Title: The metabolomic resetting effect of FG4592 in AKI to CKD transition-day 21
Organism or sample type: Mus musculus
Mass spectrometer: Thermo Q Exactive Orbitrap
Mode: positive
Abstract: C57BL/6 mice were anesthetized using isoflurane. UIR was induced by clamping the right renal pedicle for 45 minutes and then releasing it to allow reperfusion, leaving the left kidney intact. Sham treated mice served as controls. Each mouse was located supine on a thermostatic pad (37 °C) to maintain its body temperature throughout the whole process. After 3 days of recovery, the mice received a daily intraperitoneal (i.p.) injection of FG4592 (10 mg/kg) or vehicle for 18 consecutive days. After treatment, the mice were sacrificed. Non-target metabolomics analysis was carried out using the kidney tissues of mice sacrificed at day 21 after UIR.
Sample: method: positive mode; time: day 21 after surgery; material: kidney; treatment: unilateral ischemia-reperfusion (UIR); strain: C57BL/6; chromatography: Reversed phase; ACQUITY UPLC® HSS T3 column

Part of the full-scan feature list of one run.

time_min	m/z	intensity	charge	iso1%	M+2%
10.13	200.9	2.7e5	-	-	-
10.13	599.5	2.2e5	1	48	-
10.13	214.2	1.9e5	-	-	-
10.16	252.2	3.2e5	-	-	-
10.16	229.1	2.5e5	-	-	-
10.18	439.3	1.0e6	-	-	-
10.18	111.1	8.0e5	1	9	-
10.18	129.1	7.6e5	-	-	-
10.18	199.2	7.3e5	-	-	-
10.18	439.8	5.6e5	-	-	-
10.18	187.1	3.7e5	-	-	-
10.21	116.1	2.0e6	-	-	-
10.21	281.2	4.2e5	-	-	-
10.21	129.1	3.1e5	-	-	-
10.21	169.1	2.2e5	-	-	-
10.23	132.1	2.9e6	-	-	-
10.23	157.0	5.4e5	-	-	-
10.23	179.1	2.1e5	-	-	-
10.23	211.1	1.8e5	-	-	-
10.26	194.1	6.6e5	-	-	-
10.26	151.1	5.1e5	-	-	-
10.26	174.1	3.0e5	-	-	-
10.26	174.2	2.8e5	-	-	-
10.26	474.3	2.5e5	-	-	-
10.29	417.3	1.9e6	1	13	-
10.29	113.0	1.6e6	-	-	-
10.29	417.8	9.0e5	-	-	-
10.29	183.1	5.0e5	-	-	-
10.29	117.1	2.1e5	-	-	-
10.31	114.1	1.8e6	-	-	-
10.31	358.2	2.9e5	-	-	-
10.34	366.2	1.9e6	-	-	-
10.34	194.1	6.7e5	-	-	-
10.34	112.0	5.5e5	-	-	-
10.34	139.0	5.3e5	-	-	-
10.34	181.1	4.4e5	-	-	-
10.34	132.1	3.9e5	-	-	-
10.34	237.2	3.2e5	-	-	-
10.34	206.1	2.9e5	-	-	-
10.34	192.0	2.8e5	-	-	-
10.34	287.1	2.6e5	-	-	-
10.34	172.2	2.5e5	-	-	-
10.34	302.1	2.3e5	-	-	-
10.34	163.1	2.2e5	-	-	-
10.34	169.1	2.0e5	-	-	-
10.36	300.1	3.6e6	-	-	-
10.36	349.2	3.1e6	-	-	-
10.36	133.1	1.4e6	1	11	-
10.36	136.1	1.0e6	1	19	-
10.36	391.3	8.6e5	-	-	-
10.36	128.1	8.0e5	-	-	-
10.36	504.3	6.4e5	-	-	-
10.36	394.2	5.8e5	-	-	-
10.36	181.1	4.6e5	-	-	-
10.36	146.1	2.6e5	-	-	-
10.36	181.0	2.3e5	-	-	-
10.36	214.0	2.0e5	-	-	-
10.36	153.0	2.0e5	-	-	-
10.39	132.1	3.0e6	-	-	-
10.39	122.5	5.9e5	-	-	-
10.39	141.1	4.1e5	-	-	-
10.39	110.5	3.8e5	-	-	-
10.39	130.5	2.0e5	-	-	-
10.39	125.1	1.9e5	-	-	-
10.41	199.2	7.0e5	-	-	-
10.41	112.0	6.0e5	-	-	-
10.41	146.1	4.2e5	-	-	-
10.41	256.3	4.1e5	-	-	-
10.41	185.1	2.0e5	-	-	-
10.41	137.1	1.9e5	-	-	-
10.44	137.0	2.3e6	-	-	-
10.44	114.1	1.8e6	-	-	-
10.44	166.1	1.4e6	-	-	-
10.44	90.1	1.3e6	-	-	-
10.44	123.1	1.0e6	-	-	-
10.44	136.1	8.8e5	-	-	-
10.44	114.1	5.1e5	-	-	-
10.44	150.1	4.7e5	-	-	-
10.44	141.1	3.7e5	-	-	-
10.46	255.1	1.1e6	-	-	-
10.46	548.3	5.9e5	-	-	-
10.46	144.1	5.7e5	-	-	-
10.46	141.1	3.1e5	-	-	-
10.46	168.1	1.8e5	-	-	-
10.49	132.1	2.6e6	-	-	-
10.49	157.1	4.2e5	-	-	-
10.49	310.2	3.3e5	-	-	-
10.49	243.2	2.0e5	-	-	-
10.51	199.2	7.1e5	-	-	-
10.51	128.1	3.4e5	-	-	-
10.51	185.1	2.6e5	-	-	-
10.54	155.0	3.6e6	-	-	-
10.54	280.2	3.5e6	-	-	-
10.54	132.1	2.9e6	-	-	-
10.54	301.1	1.1e6	-	-	-
10.54	288.2	8.2e5	-	-	-
10.54	130.1	6.5e5	-	-	-
10.54	267.1	5.9e5	-	-	-
10.54	151.1	4.5e5	-	-	-
10.54	187.1	2.9e5	-	-	-
